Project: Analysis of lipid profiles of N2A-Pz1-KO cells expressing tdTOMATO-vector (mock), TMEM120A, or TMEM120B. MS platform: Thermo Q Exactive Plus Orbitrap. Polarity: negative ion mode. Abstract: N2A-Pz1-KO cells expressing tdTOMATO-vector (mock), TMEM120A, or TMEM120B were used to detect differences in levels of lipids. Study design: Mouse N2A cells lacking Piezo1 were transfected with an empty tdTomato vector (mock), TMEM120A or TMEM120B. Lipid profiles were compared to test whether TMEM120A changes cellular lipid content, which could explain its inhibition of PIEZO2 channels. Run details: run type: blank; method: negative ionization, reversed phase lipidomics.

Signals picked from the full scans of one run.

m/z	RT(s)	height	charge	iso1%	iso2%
303.1447	901	1.7e4	-	-	-
467.3028	902	3.4e4	-	-	-
239.2016	902	2.1e4	-	-	-
250.1448	902	6.9e4	-	-	-
285.2069	902	2.1e4	-	-	-
371.0657	903	5.9e4	-	-	-
747.6298	903	2.2e4	-	-	-
425.1093	903	2.0e4	-	-	-
365.0727	903	1.8e4	-	-	-
498.9694	903	3.5e4	-	-	-
260.9992	903	2.4e4	-	-	-
411.3477	903	2.3e4	-	-	-
557.4936	903	2.1e4	-	-	-
281.1427	903	1.8e4	-	-	-
491.8689	904	2.9e4	-	-	-
213.0768	904	2.6e4	-	-	-
659.5382	904	2.0e4	-	-	-
389.2695	904	1.8e4	-	-	-
654.8862	904	1.8e4	-	-	-
283.2278	904	1.8e4	-	-	-
344.8859	904	1.7e4	-	-	-
204.9403	904	4.2e4	-	-	-
340.3298	904	1.9e4	-	-	-
665.3545	904	1.7e4	-	-	-
298.0465	905	3.5e4	-	-	-
347.9655	905	2.0e4	-	-	-
259.8160	905	1.7e4	-	-	-
296.9912	905	2.9e4	-	-	-
257.1030	905	1.9e4	-	-	-
422.2132	905	1.9e4	-	-	-
346.2595	905	1.8e4	-	-	-
239.0955	906	4.4e4	-	-	-
279.1634	906	3.6e4	-	-	-
394.9755	906	2.0e4	-	-	-
213.0152	906	1.9e4	-	-	-
523.3307	906	1.9e4	-	-	-
667.6604	906	4.2e4	1	44	-
682.6811	906	4.2e4	-	-	-
653.6448	906	2.3e4	-	-	-
402.9904	906	2.0e4	-	-	-
242.9799	906	1.9e4	-	-	-
754.6953	907	2.2e4	-	-	-
327.1907	907	2.2e4	-	-	-
347.2771	907	2.1e4	-	-	-
291.8990	907	2.0e4	-	-	-
445.0845	907	1.9e4	-	-	-
477.4673	908	6.2e4	1	37	-
547.5451	908	5.7e4	-	-	-
466.3102	908	2.1e4	-	-	-
473.3996	908	1.9e4	-	-	-
713.9969	908	1.9e4	-	-	-
481.4259	908	1.8e4	-	-	-
637.6138	908	3.1e4	-	-	-
433.0446	908	2.3e4	-	-	-
303.1448	908	2.1e4	-	-	-
387.9556	908	2.1e4	-	-	-
501.2418	908	1.9e4	-	-	-
503.4827	908	1.8e4	-	-	-
409.0667	908	1.8e4	-	-	-
429.0512	909	6.2e4	-	-	-
466.4707	909	3.2e4	-	-	-
259.9006	909	2.7e4	-	-	-
657.5801	909	2.3e4	-	-	-
681.6413	909	2.2e4	-	-	-
321.8138	909	2.0e4	-	-	-
201.8590	909	1.9e4	-	-	-
269.1757	909	1.7e4	-	-	-
293.1791	909	6.2e4	-	-	-
452.4550	909	4.6e4	-	-	-
212.9108	909	3.0e4	-	-	-
695.6571	909	2.6e4	-	-	-
420.2421	909	2.5e4	-	-	-
223.1339	909	2.3e4	-	-	-
418.3252	909	2.1e4	-	-	-
238.9687	909	1.9e4	-	-	-
624.5769	909	1.8e4	-	-	-
235.8641	909	1.8e4	-	-	-
489.8978	909	1.8e4	-	-	-
681.6779	910	7.8e4	-	-	-
644.9596	910	3.2e4	-	-	-
229.1808	910	2.6e4	-	-	-
213.0380	910	2.0e4	-	-	-
505.0509	910	1.8e4	-	-	-
209.0794	910	1.8e4	-	-	-
607.9059	910	1.7e4	-	-	-
244.9531	910	3.3e4	-	-	-
640.5883	910	2.0e4	-	-	-
411.0935	910	1.9e4	-	-	-
241.9865	910	1.9e4	-	-	-
328.9304	911	2.9e4	-	-	-
548.5484	911	2.8e4	-	-	-
365.0728	911	2.0e4	-	-	-
434.8645	911	1.9e4	-	-	-
309.1715	911	1.8e4	-	-	-
341.1956	911	3.5e4	-	-	-
226.0576	911	1.9e4	-	-	-
562.5647	912	6.1e4	-	-	-
231.9434	912	5.4e4	-	-	-
411.1651	912	2.1e4	-	-	-
257.1393	912	2.0e4	-	-	-
